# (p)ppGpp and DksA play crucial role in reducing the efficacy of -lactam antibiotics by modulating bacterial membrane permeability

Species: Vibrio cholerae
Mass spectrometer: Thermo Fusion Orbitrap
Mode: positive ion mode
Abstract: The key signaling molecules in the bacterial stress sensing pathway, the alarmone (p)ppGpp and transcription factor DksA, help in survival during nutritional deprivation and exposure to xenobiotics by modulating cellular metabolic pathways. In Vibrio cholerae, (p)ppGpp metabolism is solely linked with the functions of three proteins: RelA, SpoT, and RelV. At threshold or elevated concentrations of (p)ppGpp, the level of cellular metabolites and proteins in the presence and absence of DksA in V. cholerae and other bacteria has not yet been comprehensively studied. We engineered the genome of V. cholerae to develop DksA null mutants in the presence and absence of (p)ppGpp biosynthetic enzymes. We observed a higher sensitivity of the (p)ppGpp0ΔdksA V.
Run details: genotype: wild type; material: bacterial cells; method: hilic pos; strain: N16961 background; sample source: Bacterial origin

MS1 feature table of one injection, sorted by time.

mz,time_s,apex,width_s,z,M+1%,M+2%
284.0990,165,1.2e4,16,-,-,-
542.5146,165,1.1e4,21,-,-,-
558.4886,165,9.0e3,25,-,-,-
201.1598,165,7.8e3,7,-,-,-
358.3681,165,7.4e3,7,-,-,-
202.0126,165,7.0e3,12,-,-,-
107.0856,165,6.9e3,41,-,-,-
719.7516,165,6.2e3,7,-,-,-
336.6907,167,7.0e4,30,-,-,-
320.7167,167,4.3e4,28,-,-,-
412.6206,167,3.0e4,25,-,-,-
392.6521,167,1.7e4,25,-,-,-
560.4858,167,1.2e4,25,-,-,-
378.6753,167,1.2e4,21,-,-,-
454.6052,167,1.2e4,23,-,-,-
562.4832,167,8.4e3,21,-,-,-
456.6025,167,8.2e3,18,-,-,-
620.4414,167,8.1e3,19,-,-,-
526.5406,167,6.4e3,16,-,-,-
474.5741,167,6.1e3,14,-,-,-
246.2064,169,8.2e4,12,1,12,-
316.3092,169,4.7e4,9,-,-,-
266.0885,169,3.1e4,19,-,-,-
276.2683,169,3.0e4,9,-,-,-
396.6466,169,2.5e4,30,-,-,-
470.5791,169,2.5e4,26,-,-,-
398.6439,169,1.3e4,23,-,-,-
618.4447,169,9.2e3,19,-,-,-
203.2231,169,7.4e3,9,-,-,-
205.0473,169,6.7e3,11,-,-,-
543.2046,171,5.7e4,7,-,-,-
137.1074,171,2.1e4,14,-,-,-
166.0724,171,1.2e4,14,-,-,-
266.7531,171,1.0e4,25,-,-,-
841.6007,171,7.0e3,14,-,-,-
268.8314,171,6.3e3,14,-,-,-
138.0550,173,9.1e4,9,-,-,-
336.0456,173,8.5e4,9,1,12,-
425.9521,173,8.2e4,11,-,-,-
551.2084,173,5.3e4,7,-,-,-
427.9496,173,5.1e4,11,-,-,-
501.8821,173,4.3e4,11,-,-,-
409.9783,173,4.3e4,11,-,-,-
499.8847,173,4.3e4,11,-,-,-
483.9107,173,3.0e4,11,-,-,-
320.1454,173,2.6e4,7,-,-,-
168.0656,173,2.4e4,9,-,-,-
411.9756,173,2.0e4,7,-,-,-
573.8173,173,2.0e4,7,-,-,-
144.0656,173,1.9e4,11,-,-,-
452.9712,173,1.9e4,9,-,-,-
557.8434,173,1.7e4,7,-,-,-
302.2841,173,1.6e4,9,-,-,-
633.7730,173,1.4e4,7,-,-,-
343.2673,173,1.3e4,53,-,-,-
577.8122,173,1.3e4,7,-,-,-
526.9038,173,1.3e4,7,-,-,-
503.8794,173,1.2e4,7,-,-,-
411.1623,173,1.2e4,7,-,-,-
723.6797,173,1.1e4,7,-,-,-
631.7758,173,9.8e3,7,-,-,-
707.7057,173,9.4e3,7,-,-,-
497.5982,173,9.3e3,25,-,-,-
561.8376,173,8.7e3,7,-,-,-
436.9973,173,7.8e3,7,-,-,-
162.0584,174,5.0e4,9,-,-,-
575.8146,174,2.9e4,9,-,-,-
559.8406,174,2.2e4,7,-,-,-
485.9081,174,2.2e4,11,-,-,-
649.7470,174,1.5e4,7,-,-,-
725.6771,174,1.1e4,7,-,-,-
647.7500,174,1.0e4,7,-,-,-
857.5744,174,8.6e3,16,-,-,-
855.5757,174,7.0e3,9,-,-,-
115.0872,174,6.4e3,28,-,-,-
403.2552,176,1.3e4,7,-,-,-
840.6403,176,1.2e4,21,-,-,-
482.5587,176,1.1e4,23,-,-,-
843.5984,176,9.8e3,16,-,-,-
380.6727,176,9.3e3,18,-,-,-
864.5281,176,8.9e3,18,-,-,-
126.0663,176,8.1e3,19,-,-,-
376.6781,176,7.4e3,12,-,-,-
395.2928,176,7.2e3,11,-,-,-
124.9227,176,6.6e3,14,-,-,-
262.7581,178,8.4e4,30,-,-,-
260.7609,178,8.0e4,30,-,-,-
226.0822,178,6.2e4,7,-,-,-
328.2231,178,4.6e4,20,1,21,-
186.8283,178,4.5e4,30,-,-,-
410.6234,178,4.0e4,25,-,-,-
394.6494,178,3.8e4,28,-,-,-
264.7554,178,3.6e4,30,-,-,-
270.3156,178,3.3e4,9,-,-,-
318.7195,178,2.9e4,30,-,-,-
322.7140,178,2.8e4,26,-,-,-
213.8473,178,2.8e4,32,-,-,-
289.7773,178,2.7e4,28,-,-,-
486.5532,178,2.5e4,28,-,-,-
188.8252,178,2.2e4,30,-,-,-
484.5559,178,2.2e4,26,-,-,-
318.2025,178,2.1e4,20,-,-,-
397.1847,178,2.0e4,7,-,-,-
408.6260,178,2.0e4,25,-,-,-
385.3425,178,1.8e4,7,-,-,-
361.7125,178,1.8e4,28,-,-,-
340.6855,178,1.8e4,27,-,-,-
248.7814,178,1.5e4,30,-,-,-
318.1913,178,1.5e4,49,-,-,-
414.6180,178,1.5e4,21,-,-,-
859.5727,178,1.5e4,19,-,-,-
347.7357,178,1.4e4,30,-,-,-
413.3375,178,1.4e4,14,-,-,-
819.7110,178,1.4e4,19,-,-,-
365.7072,178,1.4e4,21,-,-,-
838.6433,178,1.4e4,19,-,-,-
271.8059,178,1.4e4,27,-,-,-
544.5116,178,1.3e4,27,-,-,-
815.7169,178,1.3e4,18,-,-,-
880.5021,178,1.3e4,14,-,-,-
836.6462,178,1.3e4,21,-,-,-
817.7138,178,1.2e4,28,-,-,-
495.6010,178,1.2e4,21,-,-,-
437.6424,178,1.2e4,26,-,-,-
345.7385,178,1.2e4,28,-,-,-
861.5695,178,1.2e4,23,-,-,-
324.7113,178,1.1e4,19,-,-,-
866.5251,178,1.1e4,7,-,-,-
439.6396,178,1.1e4,19,-,-,-
170.8544,178,1.1e4,21,-,-,-
546.5090,178,1.1e4,23,-,-,-
291.7749,178,1.1e4,16,-,-,-
511.5750,178,1.1e4,25,-,-,-
775.8551,178,1.0e4,35,-,-,-
392.2182,178,1.0e4,11,-,-,-
845.5958,178,9.7e3,19,-,-,-
421.6684,178,9.6e3,18,-,-,-
801.7396,178,9.5e3,9,-,-,-
882.4995,178,9.5e3,18,-,-,-
513.5723,178,9.4e3,14,-,-,-
863.5672,178,9.4e3,18,-,-,-
273.8032,178,9.3e3,18,-,-,-
798.7815,178,9.0e3,28,-,-,-
821.7082,178,8.9e3,14,-,-,-
794.7875,178,8.2e3,23,-,-,-
115.0503,178,8.2e3,42,-,-,-
878.5049,178,8.0e3,9,-,-,-
822.6691,178,7.5e3,18,-,-,-
435.6450,178,7.3e3,16,-,-,-
419.6712,178,7.3e3,16,-,-,-
423.6657,178,6.9e3,19,-,-,-
842.6373,178,6.5e3,14,-,-,-
146.0812,178,6.5e3,14,-,-,-
367.3109,180,5.9e4,7,1,30,-
443.2865,180,2.0e4,9,-,-,-
318.2792,180,1.7e4,12,-,-,-
155.0540,180,1.4e4,11,-,-,-
884.4967,180,7.4e3,9,-,-,-
901.4313,180,6.0e3,12,-,-,-
202.1074,181,3.8e4,9,-,-,-
484.3131,181,2.0e4,7,-,-,-
389.2395,181,1.4e4,9,-,-,-
306.2557,181,1.4e4,7,-,-,-
158.0812,181,6.6e3,7,-,-,-
231.1703,183,9.4e4,7,-,-,-
304.1867,183,4.8e4,9,-,-,-
364.1867,183,2.2e4,7,-,-,-
348.3263,183,1.7e4,16,-,-,-
402.2337,183,1.6e4,9,-,-,-
211.1077,183,8.4e3,7,-,-,-
150.1125,185,7.5e4,7,-,-,-
290.1711,185,7.3e4,9,-,-,-
263.1390,185,6.6e4,7,-,-,-
345.2133,185,5.5e4,7,-,-,-
274.1761,185,4.2e4,7,-,-,-
288.1919,185,3.7e4,7,-,-,-
171.0279,185,3.1e4,18,-,-,-
357.3265,185,3.0e4,7,-,-,-
170.1037,185,2.9e4,16,-,-,-
364.0986,185,2.3e4,7,-,-,-
312.1320,185,1.5e4,7,-,-,-
236.1573,185,1.1e4,12,-,-,-
131.0816,185,1.0e4,85,-,-,-
200.1838,185,6.1e3,33,-,-,-
297.9048,187,9.4e4,7,-,-,-
276.1554,187,9.1e4,5,-,-,-
254.9668,187,7.1e4,11,-,-,-
203.1390,187,6.8e4,9,-,-,-
246.1449,187,6.4e4,5,-,-,-
320.1816,187,6.2e4,7,-,-,-
228.2686,187,5.1e4,7,-,-,-
314.2075,187,4.2e4,9,-,-,-
260.1605,187,3.7e4,12,-,-,-
299.9023,187,3.5e4,7,-,-,-
281.9309,187,3.4e4,7,-,-,-
316.1755,187,3.3e4,7,-,-,-
127.0728,187,3.3e4,18,-,-,-
353.2224,187,3.2e4,184,-,-,-
95.0241,187,2.8e4,23,-,-,-
330.2024,187,2.6e4,9,-,-,-
